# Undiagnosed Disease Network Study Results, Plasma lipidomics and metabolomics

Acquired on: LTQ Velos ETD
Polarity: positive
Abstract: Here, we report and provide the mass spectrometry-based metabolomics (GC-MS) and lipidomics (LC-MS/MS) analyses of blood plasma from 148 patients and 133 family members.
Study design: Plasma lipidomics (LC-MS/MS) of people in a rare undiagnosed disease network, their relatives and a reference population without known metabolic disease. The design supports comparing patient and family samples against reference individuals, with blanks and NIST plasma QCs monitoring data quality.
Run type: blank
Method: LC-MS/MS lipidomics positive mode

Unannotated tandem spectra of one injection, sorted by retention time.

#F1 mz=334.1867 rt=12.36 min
High, above 50% of base peak | 316.230, 317.159
Mid, 10-50% | 97.088, 99.058, 101.110, 109.113, 113.057, 115.030, 149.107, 157.012, 169.077, 171.096, 215.155, 271.141, 274.229, 299.227
Low, below 10% | 93.122, 95.129, 111.105, 123.121, 127.046, 139.117, 141.056, 155.006, 164.933, 167.142, 187.089, 189.059, 204.154, 208.218, 209.108, 225.247, 241.096, 267.109, 292.162, 306.194

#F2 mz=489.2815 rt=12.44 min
High, above 50% of base peak | 471.388, 480.930
Mid, 10-50% | 317.126, 359.250, 377.143, 401.327, 429.323, 431.305, 470.405, 472.294
Low, below 10% | 123.119, 255.235, 265.105, 271.252, 283.165, 285.180, 297.343, 307.246, 319.257, 329.159, 335.227, 341.245, 357.091, 373.186, 375.244, 387.230, 389.277, 412.208, 415.282, 428.451, 433.341, 443.357, 445.461, 453.483, 454.284, 462.683

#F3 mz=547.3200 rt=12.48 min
High, above 50% of base peak | 529.464
Mid, 10-50% | 417.341, 459.357, 487.371, 489.362, 503.143, 511.312, 528.668, 530.352
Low, below 10% | 123.103, 267.144, 271.228, 277.141, 309.182, 311.221, 317.272, 327.174, 335.198, 343.215, 345.227, 357.296, 359.239, 372.382, 387.368, 389.227, 403.474, 404.246, 415.270, 443.304, 447.394, 471.437, 473.409, 475.239, 501.486, 512.335, 538.469

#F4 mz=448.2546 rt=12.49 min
High, above 50% of base peak | 431.253
Mid, 10-50% | 97.044, 99.090, 113.017, 115.156, 123.102, 141.143, 157.038, 169.109, 289.173, 290.195, 318.186, 371.192, 388.331, 403.376, 413.244, 429.355, 430.413
Low, below 10% | 101.103, 109.081, 127.121, 142.145, 171.127, 187.150, 204.187, 225.217, 229.092, 301.102, 360.154, 381.239, 389.355, 390.331, 395.298, 397.265, 402.405, 412.388

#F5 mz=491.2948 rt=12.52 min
High, above 50% of base peak | 474.365, 475.319
Mid, 10-50% | 111.076, 113.137, 123.032, 157.105, 248.202, 362.263, 432.271, 434.358, 456.763, 457.426, 473.446, 483.726
Low, below 10% | 115.143, 131.102, 139.091, 153.166, 155.141, 159.126, 169.115, 213.211, 319.086, 322.329, 361.154, 375.285, 403.345, 404.269, 415.169, 425.195, 429.312, 433.367, 439.262, 441.361, 445.304, 447.390

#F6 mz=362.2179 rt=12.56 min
High, above 50% of base peak | 345.190
Mid, 10-50% | 97.018, 99.085, 101.049, 111.128, 113.017, 141.180, 157.179, 344.355
Low, below 10% | 109.093, 115.137, 123.109, 125.111, 132.108, 139.096, 143.169, 153.196, 171.178, 179.187, 181.128, 189.217, 191.190, 213.172, 215.125, 231.287, 285.183, 287.153, 288.270, 295.187, 299.192, 301.988, 304.297, 317.259, 326.314, 327.255, 343.684

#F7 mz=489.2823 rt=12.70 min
High, above 50% of base peak | 471.301, 472.277, 480.846
Mid, 10-50% | 317.070, 359.151, 377.110, 401.275, 429.253, 431.305, 433.301, 445.259, 453.428, 454.351
Low, below 10% | 209.123, 223.196, 283.263, 287.228, 297.356, 299.167, 303.222, 315.333, 319.238, 327.209, 331.233, 335.122, 357.113, 369.239, 375.410, 385.328, 389.410, 413.384, 415.224, 417.456, 443.473, 461.460, 478.006

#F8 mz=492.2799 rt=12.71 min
High, above 50% of base peak | 474.387, 475.216
Mid, 10-50% | 111.078, 115.114, 123.150, 137.127, 157.071, 362.249, 415.309, 432.265, 441.232, 457.211, 473.525, 484.016
Low, below 10% | 113.081, 127.094, 153.060, 169.067, 171.164, 179.184, 181.189, 245.180, 248.194, 317.199, 378.276, 391.266, 392.226, 403.276, 404.255, 418.258, 425.234, 429.287, 431.652, 433.369, 434.355, 483.257

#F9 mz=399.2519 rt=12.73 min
High, above 50% of base peak | 299.134
Mid, 10-50% | 199.041
Low, below 10% | 225.063, 255.160, 269.083, 311.184, 339.101, 353.353, 381.207

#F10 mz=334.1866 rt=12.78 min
High, above 50% of base peak | 316.262, 317.155
Mid, 10-50% | 109.013, 113.095, 115.126, 123.143, 131.115, 149.155, 157.149, 169.103, 171.164, 204.230, 215.247, 246.226, 257.265, 276.309, 299.226
Low, below 10% | 139.169, 143.114, 151.195, 173.158, 183.138, 190.204, 194.112, 203.197, 219.833, 225.176, 237.152, 259.154, 274.229, 277.151, 278.168, 281.114, 288.295, 291.708, 298.169

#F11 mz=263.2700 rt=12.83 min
High, above 50% of base peak | 132.119
Mid, 10-50% | 245.172
Low, below 10% | 109.119, 146.168, 149.177, 151.161, 167.152, 203.080, 205.193, 217.108, 219.124, 221.251, 227.178, 235.141, 246.200

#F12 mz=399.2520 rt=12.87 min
High, above 50% of base peak | 199.073
Mid, 10-50% | 98.984, 101.096, 143.011, 299.162
Low, below 10% | 95.086, 109.064, 111.044, 123.042, 125.000, 129.054, 137.058, 155.068, 181.084, 183.064, 193.083, 195.100, 207.099, 209.079, 213.056, 225.087, 237.110, 243.099, 253.107, 255.120, 267.120, 296.296, 311.150, 353.320, 381.315

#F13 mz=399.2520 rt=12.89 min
High, above 50% of base peak | 299.129
Mid, 10-50% | 199.052
Low, below 10% | 225.163, 255.108, 267.183, 269.009, 311.129, 339.121, 353.358, 381.216

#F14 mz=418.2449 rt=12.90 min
High, above 50% of base peak | 360.840
Mid, 10-50% | 149.024
Low, below 10% | 97.064, 99.044, 109.134, 122.095, 123.080, 165.188, 188.088, 193.085, 324.297, 359.185, 362.372, 363.172, 377.844, 391.044

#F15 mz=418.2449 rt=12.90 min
High, above 50% of base peak | 401.230
Mid, 10-50% | 85.122, 127.067, 275.087, 293.232, 331.247, 359.168, 361.142, 363.229, 383.253, 402.238
Low, below 10% | 113.076, 141.062, 149.124, 167.200, 191.153, 195.061, 237.193, 253.159, 261.248, 271.237, 279.216, 289.138, 299.230, 305.132, 319.264, 321.255, 345.190, 355.404, 360.134, 365.357, 373.330, 375.367, 377.404, 384.282, 391.203

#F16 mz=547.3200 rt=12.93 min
High, above 50% of base peak | 529.496, 530.353
Mid, 10-50% | 417.181, 459.398, 471.259, 487.246, 489.181, 528.829, 538.209
Low, below 10% | 153.115, 311.359, 315.211, 327.196, 341.248, 356.938, 361.276, 362.244, 373.294, 389.299, 403.197, 415.143, 433.198, 447.311, 453.142, 470.263, 473.341, 485.410, 493.691, 501.372, 502.922, 503.582, 510.798, 511.459, 512.380, 536.417, 538.972

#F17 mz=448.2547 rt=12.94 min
High, above 50% of base peak | 431.173, 448.253
Mid, 10-50% | 99.048, 109.067, 113.132, 115.134, 123.022, 141.093, 157.087, 169.078, 290.228, 318.246, 371.206, 403.274, 413.191, 430.303
Low, below 10% | 97.091, 111.114, 125.098, 137.082, 142.174, 155.031, 167.112, 171.148, 179.145, 186.904, 204.111, 228.904, 243.127, 289.117, 381.338, 385.285, 388.198, 397.180, 412.332, 429.357

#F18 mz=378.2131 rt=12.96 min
High, above 50% of base peak | 99.010, 360.320, 361.232
Mid, 10-50% | 97.095, 101.139, 109.136, 111.055, 115.106, 123.118, 125.116, 141.081, 142.154, 155.189, 157.141, 231.156, 248.082, 318.263, 343.324
Low, below 10% | 85.110, 121.114, 124.128, 131.043, 137.115, 143.136, 171.165, 199.198, 284.996, 287.235, 289.123, 290.194, 307.279, 311.254, 319.392, 320.359, 349.336, 355.314

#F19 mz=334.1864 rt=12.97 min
High, above 50% of base peak | 316.195, 317.153
Mid, 10-50% | 95.047, 97.048, 99.092, 101.109, 109.128, 113.099, 115.100, 123.130, 149.107, 155.135, 157.076, 167.017, 169.066, 171.108, 204.171, 215.173, 274.257, 299.229
Low, below 10% | 111.072, 121.109, 131.032, 137.115, 139.115, 153.064, 183.059, 203.231, 243.069, 259.250, 267.145, 271.118, 272.244, 278.266, 292.303, 306.187

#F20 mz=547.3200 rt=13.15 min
High, above 50% of base peak | 529.442, 530.318
Mid, 10-50% | 417.186, 459.315, 487.272, 489.268, 503.141, 511.441, 512.390, 528.676
Low, below 10% | 177.188, 228.235, 255.125, 267.315, 268.241, 311.148, 319.194, 329.308, 343.222, 359.196, 361.314, 371.203, 373.260, 374.261, 375.365, 389.251, 431.245, 433.171, 447.348, 470.205, 471.301, 484.193, 485.297, 488.377, 501.458, 538.760

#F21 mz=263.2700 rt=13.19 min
High, above 50% of base peak | 132.148
Mid, 10-50% | 245.220
Low, below 10% | 123.156, 151.161, 167.198, 203.069, 205.255, 217.227, 221.169, 227.158, 235.185, 246.221

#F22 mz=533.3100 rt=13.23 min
High, above 50% of base peak | 473.244, 515.315, 516.398, 524.814
Mid, 10-50% | 403.132, 445.324, 457.329, 459.364, 471.359, 475.315, 487.322, 497.358, 498.393, 525.425
Low, below 10% | 193.196, 255.211, 275.140, 285.283, 291.202, 343.317, 347.292, 361.383, 377.320, 387.136, 389.242, 391.203, 401.083, 412.162, 413.264, 429.341, 433.323, 443.143, 456.306, 473.997, 489.455, 522.130

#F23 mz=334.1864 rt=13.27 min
High, above 50% of base peak | 316.187, 317.121
Mid, 10-50% | 97.128, 99.038, 101.078, 111.141, 115.149, 123.072, 125.099, 149.119, 157.072, 167.140, 171.140, 187.115, 215.224, 257.166, 274.246, 288.223, 299.245
Low, below 10% | 85.048, 134.165, 137.082, 141.127, 145.156, 181.196, 202.205, 204.229, 206.202, 211.095, 220.202, 228.877, 260.274, 272.220, 290.150, 298.135, 304.144

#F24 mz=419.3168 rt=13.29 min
High, above 50% of base peak | 127.057, 275.055
Mid, 10-50% | 85.100, 293.124, 359.174, 383.295, 401.288, 402.211
Low, below 10% | 71.088, 99.117, 113.068, 123.039, 137.106, 141.072, 149.104, 166.973, 177.095, 233.275, 261.157, 279.204, 289.269, 291.200, 305.251, 307.206, 319.234, 331.407, 342.135, 345.193, 361.140, 362.246, 363.178, 373.289, 375.195, 377.067, 384.261, 391.431

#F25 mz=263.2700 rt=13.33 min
High, above 50% of base peak | 132.157
Mid, 10-50% | 245.221
Low, below 10% | 146.158, 203.085, 205.166, 217.155, 221.204, 227.238

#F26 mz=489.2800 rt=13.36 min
High, above 50% of base peak | 471.261, 480.826
Mid, 10-50% | 317.204, 359.240, 377.017, 401.258, 429.065, 431.227, 453.325, 472.267
Low, below 10% | 123.006, 149.045, 209.114, 223.033, 249.168, 258.880, 273.227, 282.984, 301.248, 305.231, 328.346, 329.172, 335.161, 347.199, 357.141, 385.202, 395.125, 413.377, 415.304, 427.298, 430.097, 433.291, 443.466, 445.052, 447.372, 454.268

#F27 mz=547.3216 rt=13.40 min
High, above 50% of base peak | 529.369, 530.299
Mid, 10-50% | 417.159, 459.310, 487.177, 489.197, 501.398, 503.246, 511.114, 512.236, 528.673
Low, below 10% | 123.158, 227.214, 245.158, 263.233, 305.089, 311.218, 313.015, 319.156, 343.266, 357.223, 363.261, 403.234, 415.321, 427.372, 433.180, 443.227, 444.953, 447.311, 470.237, 471.338, 473.317, 475.320, 485.285, 488.258, 538.590

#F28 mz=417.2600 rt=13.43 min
High, above 50% of base peak | 399.271, 400.176
Mid, 10-50% | 329.253, 357.119, 359.265, 372.432, 381.314
Low, below 10% | 99.090, 191.205, 211.092, 213.267, 227.051, 233.285, 241.200, 253.239, 262.976, 271.305, 283.265, 287.211, 288.930, 293.268, 297.210, 298.276, 301.220, 305.216, 309.251, 319.351, 333.307, 343.178, 353.260, 355.297, 361.192, 371.229, 382.239, 389.363, 408.653

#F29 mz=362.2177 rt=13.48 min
High, above 50% of base peak | 345.185
Mid, 10-50% | 97.020, 99.094, 101.125, 113.145, 157.196, 327.228, 344.077
Low, below 10% | 95.120, 111.145, 115.117, 122.995, 125.045, 137.101, 141.037, 153.099, 215.007, 225.121, 231.180, 232.158, 234.115, 255.101, 259.303, 260.182, 266.307, 275.228, 285.187, 287.254, 295.293, 299.027, 301.267, 302.327, 303.228, 305.153, 317.318, 326.265

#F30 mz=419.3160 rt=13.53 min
High, above 50% of base peak | 127.097, 275.104
Mid, 10-50% | 71.090, 85.121, 289.097, 293.143, 401.317, 402.317
Low, below 10% | 113.140, 137.104, 141.125, 149.103, 167.062, 169.177, 195.204, 231.136, 251.215, 261.154, 279.237, 287.224, 303.257, 305.257, 307.328, 317.016, 319.305, 331.268, 357.181, 359.349, 361.029, 363.167, 373.296, 375.272, 383.389, 384.322, 391.327, 410.972

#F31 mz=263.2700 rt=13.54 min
High, above 50% of base peak | 132.123
Mid, 10-50% | 245.188
Low, below 10% | 123.098, 137.173, 146.122, 151.050, 167.165, 175.185, 189.193, 203.146, 205.149, 217.229, 221.111, 227.155, 235.216, 246.051

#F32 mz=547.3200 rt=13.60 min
High, above 50% of base peak | 529.419, 530.340
Mid, 10-50% | 417.236, 433.314, 459.366, 485.191, 487.244, 489.288, 501.315, 511.426, 512.278, 528.712
Low, below 10% | 123.114, 255.163, 289.270, 305.113, 309.308, 311.169, 317.310, 343.280, 361.290, 362.122, 373.231, 375.365, 385.288, 389.255, 401.277, 405.182, 443.119, 447.291, 469.185, 470.261, 471.412, 488.550, 490.463, 503.293

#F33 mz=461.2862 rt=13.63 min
High, above 50% of base peak | 443.237
Mid, 10-50% | 289.216, 303.223, 401.265, 403.265, 405.310, 444.261, 452.697
Low, below 10% | 99.101, 123.086, 141.003, 155.173, 195.137, 253.149, 255.177, 269.278, 307.241, 329.084, 331.193, 345.300, 347.227, 349.052, 361.178, 367.317, 373.226, 385.188, 387.328, 399.379, 404.270, 410.381, 415.334, 417.341, 425.173, 429.380, 433.464, 434.441

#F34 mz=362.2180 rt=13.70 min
High, above 50% of base peak | 345.210
Mid, 10-50% | 97.104, 99.039, 101.106, 113.141, 157.153, 327.229, 344.358
Low, below 10% | 111.119, 115.041, 123.103, 131.045, 133.054, 137.116, 139.127, 141.167, 152.921, 171.032, 181.161, 193.121, 215.154, 231.246, 232.124, 235.169, 243.204, 287.175, 290.252, 295.297, 301.168, 302.225, 303.206, 304.216, 310.977, 317.321, 319.241, 326.339

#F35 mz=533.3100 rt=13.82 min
High, above 50% of base peak | 515.314, 524.909
Mid, 10-50% | 403.203, 415.685, 445.362, 459.300, 471.497, 473.167, 473.990, 474.816, 475.436, 487.365, 497.443, 498.311, 516.287, 521.817
Low, below 10% | 122.972, 255.088, 271.286, 327.189, 329.231, 343.246, 347.227, 349.286, 360.161, 363.226, 387.254, 401.324, 418.927, 429.302, 431.245, 433.332, 457.250, 477.267, 489.243, 501.342

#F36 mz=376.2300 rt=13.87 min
High, above 50% of base peak | 359.200
Mid, 10-50% | 97.034, 99.045, 157.076, 341.218, 358.426
Low, below 10% | 95.045, 101.090, 109.087, 111.138, 113.144, 115.029, 123.150, 124.998, 127.071, 141.178, 153.059, 159.081, 169.055, 181.221, 195.159, 215.153, 246.117, 257.301, 285.217, 288.155, 289.210, 299.114, 301.188, 313.314, 316.254, 317.076, 325.265, 331.293, 340.378, 357.364

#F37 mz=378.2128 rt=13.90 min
High, above 50% of base peak | 99.049, 115.029, 360.285, 361.239
Mid, 10-50% | 95.119, 97.095, 111.047, 113.148, 137.078, 141.041, 155.042, 157.037, 159.062, 171.080, 248.129, 318.244, 320.363, 343.134
Low, below 10% | 92.955, 109.125, 123.119, 133.090, 139.061, 167.048, 169.222, 185.122, 191.139, 194.876, 247.096, 276.263, 290.244, 290.979, 301.358, 319.265, 325.310, 334.155

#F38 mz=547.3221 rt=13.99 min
High, above 50% of base peak | 529.358, 530.330
Mid, 10-50% | 417.330, 459.261, 487.237, 489.336, 503.200, 511.452, 512.466
Low, below 10% | 123.053, 265.088, 271.235, 287.220, 289.263, 305.176, 313.185, 331.270, 341.231, 343.264, 347.311, 361.151, 373.304, 399.215, 405.422, 415.301, 419.047, 447.398, 448.878, 453.503, 471.426, 473.370, 485.435, 496.263, 501.461, 517.136, 539.087

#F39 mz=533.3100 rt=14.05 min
High, above 50% of base peak | 515.434, 524.971
Mid, 10-50% | 403.353, 445.340, 471.479, 473.310, 474.049, 475.218, 497.477, 498.441, 516.322
Low, below 10% | 123.050, 125.162, 181.141, 195.221, 227.239, 245.232, 266.921, 289.298, 311.158, 343.314, 347.372, 361.167, 363.271, 375.315, 377.220, 385.385, 417.277, 433.306, 459.413, 477.286, 487.440, 489.436, 492.693, 501.328, 527.449

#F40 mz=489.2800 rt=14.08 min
High, above 50% of base peak | 471.371, 472.269, 480.772
Mid, 10-50% | 317.169, 328.307, 359.183, 377.129, 401.218, 415.438, 429.173, 431.276, 445.413, 453.414, 481.432
Low, below 10% | 179.196, 255.225, 269.138, 271.098, 283.198, 297.205, 313.030, 319.271, 327.346, 329.294, 343.242, 357.218, 385.472, 386.887, 391.181, 403.230, 414.508, 427.266, 430.172, 433.292, 444.662, 454.315
